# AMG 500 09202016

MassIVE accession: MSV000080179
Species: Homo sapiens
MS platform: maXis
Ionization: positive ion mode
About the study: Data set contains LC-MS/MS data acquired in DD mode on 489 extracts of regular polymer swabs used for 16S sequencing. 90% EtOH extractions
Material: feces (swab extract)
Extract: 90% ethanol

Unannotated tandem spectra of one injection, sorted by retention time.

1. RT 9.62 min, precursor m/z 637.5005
637.5009 (100), 311.3026 (2), 635.9703 (2), 89.0598 (1), 191.1134 (1), 475.2982 (1), 634.3472 (1), 227.1615 (1), 139.1535 (1), 366.2678 (1), 507.3905 (1), 593.5797 (1), 618.4917 (1), 400.3467 (1), 283.2737 (1), 327.2147 (1), 285.2635 (1), 531.7534 (1), 618.2150 (1), 632.2255 (1), 227.1976 (1), 463.2537 (1), 620.5782 (1), 117.0669 (1), 625.3918 (1), 634.4468 (1), 635.6711 (1)

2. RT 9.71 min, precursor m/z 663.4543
663.4562 (100), 607.3919 (70), 495.2678 (40), 439.2026 (34), 551.3288 (32), 383.1402 (26), 327.0775 (25), 608.3950 (25), 440.2065 (21), 496.2685 (14), 552.3282 (13), 251.0476 (9), 609.3960 (7), 328.0846 (6), 363.1678 (5), 147.1169 (5), 307.1069 (3)

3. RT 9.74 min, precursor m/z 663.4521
663.4615 (100), 607.3925 (99), 439.2029 (83), 495.2675 (68), 383.1422 (56), 327.0763 (48), 440.2039 (36), 608.4018 (34), 551.3364 (31), 552.3414 (18), 328.0824 (16), 660.4741 (14), 496.2739 (13), 251.0493 (13), 234.0344 (11), 607.4579 (11), 384.1304 (10), 439.1617 (9), 607.7767 (9), 644.5822 (9), 307.1169 (9), 294.2825 (8), 148.1202 (8), 311.0761 (7), 146.9000 (7), 387.1523 (7), 329.2349 (6), 330.3461 (6), 215.0243 (6), 653.4258 (6), 366.1162 (6), 659.9556 (6), 609.3911 (5), 611.7525 (5), 609.3446 (5), 444.4537 (4)

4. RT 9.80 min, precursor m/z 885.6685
885.6669 (100), 881.7246 (4), 882.7252 (2), 629.4421 (1), 284.2611 (1), 807.1658 (1), 227.2014 (1), 883.7371 (1), 883.4730 (1), 533.3664 (1), 312.2870 (1), 443.1840 (1), 505.2919 (1), 809.9140 (1), 256.2377 (1), 601.3980 (1), 602.3878 (1), 283.2589 (1), 311.2844 (1), 856.6708 (1), 759.4935 (1), 869.9030 (1), 883.8667 (1), 609.2888 (1), 255.2231 (1), 760.0931 (1)

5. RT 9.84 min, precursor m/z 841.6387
841.6410 (100), 227.1976 (2), 838.6964 (2), 837.6991 (1), 255.2312 (1), 557.3696 (1), 839.6672 (1), 283.2604 (1), 312.3000 (1), 311.2960 (1), 839.1168 (1), 256.2368 (1), 641.4515 (1)

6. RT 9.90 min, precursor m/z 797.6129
797.6124 (100), 795.6283 (2), 227.2002 (1), 255.2315 (1), 228.2058 (1), 793.6524 (1), 284.2617 (1)

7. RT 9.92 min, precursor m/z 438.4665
438.4676 (100), 98.9836 (22), 368.3874 (18), 116.9933 (6), 369.3910 (5), 95.0878 (4), 100.9910 (2), 396.4106 (2), 135.1187 (2), 160.1225 (2), 158.1558 (2), 370.3768 (1), 377.7420 (1)

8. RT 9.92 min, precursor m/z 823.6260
823.6292 (100), 820.6902 (25), 821.6861 (12), 255.2331 (8), 311.2937 (8), 283.2647 (7), 227.2013 (6), 256.2352 (6), 312.2966 (3), 820.3625 (2), 257.2331 (2), 83.0833 (2), 178.1148 (2), 310.2959 (2), 595.4132 (2), 309.2863 (1), 479.9854 (1), 284.2680 (1), 541.3603 (1), 175.1289 (1), 85.1020 (1), 607.3749 (1), 820.8776 (1), 228.1983 (1), 310.2650 (1), 390.3199 (1), 674.4869 (1), 513.3427 (1), 801.7103 (1), 449.4265 (1), 542.3823 (1), 471.1825 (1), 815.1583 (1)

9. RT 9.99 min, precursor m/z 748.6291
283.2629 (100), 227.2001 (91), 311.2949 (91), 255.2319 (78), 748.6309 (63), 312.2990 (14), 284.2664 (13), 745.5965 (12), 228.2034 (9), 256.2340 (7), 746.5896 (6), 469.3136 (5), 117.0898 (3), 731.6076 (3)

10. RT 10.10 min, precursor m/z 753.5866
753.5840 (100), 176.1538 (4), 505.2026 (4), 133.0963 (3), 292.8662 (3), 407.2057 (3), 749.6148 (3), 187.1521 (3), 121.1013 (3), 81.0723 (3), 93.0707 (3), 229.1586 (3), 586.5640 (3), 722.8876 (3), 357.2754 (2), 486.3127 (2), 632.4039 (2), 694.5765 (2), 95.0825 (2), 111.1071 (2), 113.0632 (2), 141.0939 (2), 270.8662 (2), 386.2769 (2), 692.8120 (2), 230.0583 (2), 383.8347 (2), 535.2405 (2), 578.0378 (2), 161.1293 (2), 197.9751 (2), 348.7504 (2), 442.9182 (2), 141.0730 (2), 175.1321 (2), 197.1185 (2)

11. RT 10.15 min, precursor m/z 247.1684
124.0860 (100), 154.8988 (17), 156.9830 (16), 213.8912 (14), 135.9688 (14), 223.8960 (13), 191.8616 (12), 221.0390 (12), 137.0902 (12), 219.9055 (11), 155.9730 (11), 236.1614 (11), 178.9841 (11), 105.0703 (10), 206.1403 (9), 222.9264 (9), 213.1023 (9), 241.9048 (8), 133.9736 (8), 200.9040 (7), 184.9211 (7), 189.1087 (7), 202.8720 (7), 221.9652 (6), 238.8931 (5), 220.2067 (4)

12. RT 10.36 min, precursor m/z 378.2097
355.1939 (100), 335.1664 (46), 353.1775 (30), 337.1799 (20), 356.1946 (20), 351.1592 (13), 354.1882 (12), 336.1683 (12), 226.8992 (11), 333.1551 (10), 179.0496 (9), 142.9840 (8), 187.0072 (8), 208.8866 (8), 175.0171 (8), 315.1602 (8), 242.8646 (7), 295.1086 (7), 257.0835 (7), 283.1044 (7), 241.0518 (6), 371.8663 (6), 269.0801 (6), 120.9847 (6), 140.0212 (6), 347.8549 (6), 200.0247 (6), 249.8835 (6), 294.8403 (6), 328.8880 (6), 189.9152 (6), 133.9604 (6), 151.9901 (6), 345.8613 (6), 190.8279 (6), 228.0701 (6)
